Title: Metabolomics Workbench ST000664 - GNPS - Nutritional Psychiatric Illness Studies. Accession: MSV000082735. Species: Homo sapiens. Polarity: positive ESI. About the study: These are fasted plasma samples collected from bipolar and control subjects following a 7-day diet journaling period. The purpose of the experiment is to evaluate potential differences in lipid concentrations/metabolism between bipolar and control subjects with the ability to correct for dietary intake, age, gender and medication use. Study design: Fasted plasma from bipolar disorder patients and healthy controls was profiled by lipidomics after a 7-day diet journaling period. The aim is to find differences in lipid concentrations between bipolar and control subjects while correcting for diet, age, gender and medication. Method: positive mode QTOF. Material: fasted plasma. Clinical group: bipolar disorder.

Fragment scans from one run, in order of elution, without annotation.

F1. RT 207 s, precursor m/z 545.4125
#M/Z	I(rel)
545.4123	100
59.0631	22
527.4781	20
485.2839	13
119.0862	10
240.0792	5
201.0493	4
485.2652	3

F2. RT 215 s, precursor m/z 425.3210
#M/Z	I(rel)
425.3195	100
365.3205	20
407.3566	6
59.0674	4
390.3430	4
59.0617	3
239.1477	1
365.1960	1
195.0422	1
154.0052	1
134.0902	1

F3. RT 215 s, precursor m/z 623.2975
#M/Z	I(rel)
623.2981	100
59.0630	18
371.0531	16
561.2606	9
429.1060	6
262.9918	5
429.2170	3
565.0805	1
563.2602	1
195.0422	1
184.0705	1

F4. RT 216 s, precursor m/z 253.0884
#M/Z	I(rel)
195.0358	100
116.9686	55
59.0633	37
253.0900	11
134.9783	5
88.9384	2
152.9890	2
114.9525	2

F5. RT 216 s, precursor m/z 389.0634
#M/Z	I(rel)
195.0362	100
116.9681	28
371.0518	19
389.0616	7
134.9787	3

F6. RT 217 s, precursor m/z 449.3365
#M/Z	I(rel)
432.3411	100
342.3047	99
414.3270	97
59.0628	48
396.3238	29
384.3156	15
129.0561	10
286.2845	9
195.0400	7
195.0326	6
341.2969	6
167.0646	6
279.2208	6
255.1177	5
95.0884	4
72.0943	4
71.0855	3
130.0655	3
109.0977	2
415.2881	2

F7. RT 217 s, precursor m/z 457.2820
#M/Z	I(rel)
323.2251	100
457.2822	92
341.2372	15
397.2611	13
396.9835	3

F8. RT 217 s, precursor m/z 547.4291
#M/Z	I(rel)
547.4211	100
59.0637	16
487.0339	13
427.0041	12
427.0327	10
445.0102	6
487.2893	5
443.2835	5
195.0374	4
487.2535	3
329.2330	3
365.3174	1
324.9029	1

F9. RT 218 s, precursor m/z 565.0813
#M/Z	I(rel)
371.0539	100
195.0348	26
329.0070	13
565.0730	9
268.9513	9
353.0443	7
310.9930	4
116.9698	3
294.9967	3
509.1841	2

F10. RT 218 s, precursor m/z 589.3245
#M/Z	I(rel)
589.3231	100
59.0628	16
395.0727	15
201.0502	3
201.0400	3
195.0414	2
427.0152	2
323.2311	2
100.1120	1
529.3009	1

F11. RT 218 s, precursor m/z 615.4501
#M/Z	I(rel)
615.4470	100
555.2526	49
606.9372	19
281.2451	10
195.0349	9
598.5120	8
481.2073	8
265.1652	7
481.2230	6
264.2373	6
282.2516	6
562.4816	6
89.0608	4
580.5454	4
256.9639	3
353.2196	3
534.4926	3
241.1628	2
421.1848	2
177.1125	2
299.2577	2
246.2275	2

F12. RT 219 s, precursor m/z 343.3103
#M/Z	I(rel)
343.3093	100
239.0007	21
163.0691	10
57.0402	7
240.2394	6
57.0732	4
163.0796	3
97.0994	2
86.1076	2
59.0628	2
62.9811	1
